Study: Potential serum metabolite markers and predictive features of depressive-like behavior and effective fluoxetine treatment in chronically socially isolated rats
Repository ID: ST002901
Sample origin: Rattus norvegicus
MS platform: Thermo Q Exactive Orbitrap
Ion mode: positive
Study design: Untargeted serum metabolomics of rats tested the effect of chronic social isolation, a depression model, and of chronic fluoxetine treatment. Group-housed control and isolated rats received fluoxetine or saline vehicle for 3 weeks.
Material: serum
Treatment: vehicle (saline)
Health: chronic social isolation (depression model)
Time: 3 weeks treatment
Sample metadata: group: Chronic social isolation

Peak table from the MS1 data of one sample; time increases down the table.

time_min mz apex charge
24.83 216.9223 2.2e4 -
24.99 123.0551 6.4e5 -
24.99 181.9878 3.6e5 -
24.99 102.0547 2.3e5 -
24.99 153.9930 8.7e4 -
24.99 81.0421 3.6e4 -
24.99 140.9611 2.1e4 -
25.05 114.0912 2.5e5 -
25.05 82.0480 2.3e5 -
25.05 124.0886 1.9e5 -
25.05 196.0036 1.1e5 -
25.05 137.9982 7.0e4 -
25.05 83.0668 6.4e4 -
25.05 257.3026 1.9e4 -
25.05 133.0857 1.8e4 -
25.10 105.0422 7.4e5 -
25.10 223.0144 3.9e4 -
25.10 106.0524 3.8e4 -
25.10 149.0707 3.0e4 -
25.10 109.5213 2.5e4 -
25.10 150.0911 1.8e4 -
25.16 118.0860 1.1e6 -
25.16 112.0503 1.9e5 -
25.16 195.0196 2.1e4 -
25.16 187.1261 1.9e4 -
25.21 114.0660 2.5e5 -
25.32 61.0399 1.1e6 -
25.32 84.0572 4.4e5 -
25.43 122.0962 8.9e4 1
25.43 132.9869 2.2e4 -
25.43 129.0696 2.0e4 -
25.49 90.0912 5.9e5 -
25.49 130.1588 5.1e5 -
25.49 88.0391 3.4e5 -
25.49 83.0805 5.4e4 -
25.54 132.1017 5.8e5 -
25.54 84.0572 4.3e5 -
25.54 74.0599 3.6e5 -
25.54 60.0558 2.5e5 -
25.54 70.0651 8.8e4 -
25.54 97.0633 1.9e4 -
25.60 83.0398 4.4e4 -
25.71 84.0806 6.8e5 -
25.71 121.0394 1.8e4 -
25.76 105.0422 8.5e5 -
25.76 64.0159 8.1e5 -
25.76 83.0576 4.2e5 -
25.76 74.0599 3.5e5 -
25.76 123.0829 2.6e4 -
25.76 133.0857 1.9e4 -
25.82 90.0912 5.8e5 -
25.82 84.0661 6.4e4 -
25.87 138.9950 1.2e6 -
25.87 118.0860 9.8e5 -
25.87 224.0111 7.2e5 -
25.87 110.0198 5.2e5 -
25.87 139.9875 5.1e5 -
25.87 180.0214 4.5e5 -
25.87 196.0163 3.7e5 -
25.87 180.9894 3.6e5 -
25.87 88.0391 3.2e5 1
25.87 181.0140 3.1e5 -
25.87 141.9578 2.7e5 -
25.87 169.9769 2.3e5 -
25.87 157.0055 2.2e5 -
25.87 141.9830 1.9e5 -
25.87 153.0105 1.7e5 -
25.87 226.0114 1.6e5 -
25.87 186.9805 1.6e5 -
25.87 155.9735 1.4e5 -
25.87 195.0050 1.3e5 -
25.87 128.9505 1.3e5 -
25.87 201.9905 1.3e5 -
25.87 200.9958 1.1e5 -
25.87 137.9871 1.1e5 -
25.87 152.9945 9.6e4 -
25.87 103.9549 8.0e4 -
25.87 136.9997 7.9e4 -
25.87 137.9981 6.5e4 -
25.87 183.9850 6.5e4 -
25.87 228.0069 6.2e4 -
25.87 111.9842 5.8e4 -
25.87 238.0266 4.7e4 -
25.87 354.9308 3.9e4 -
25.87 167.9981 3.7e4 -
25.87 100.0789 2.5e4 -
25.93 123.0912 2.0e4 -
25.98 83.0686 7.8e4 -
25.98 96.0571 2.1e4 -
26.09 83.0438 2.5e4 -
26.15 141.1132 2.4e5 -
26.20 106.0524 4.9e4 -
26.20 170.1172 2.5e4 -
26.26 88.0391 3.1e5 -
26.26 84.0606 2.1e4 -
26.31 61.0398 9.8e5 -
26.31 90.0912 5.6e5 -
26.31 141.1131 2.2e5 -
26.31 83.0519 9.2e4 -
26.31 308.2787 1.9e4 -
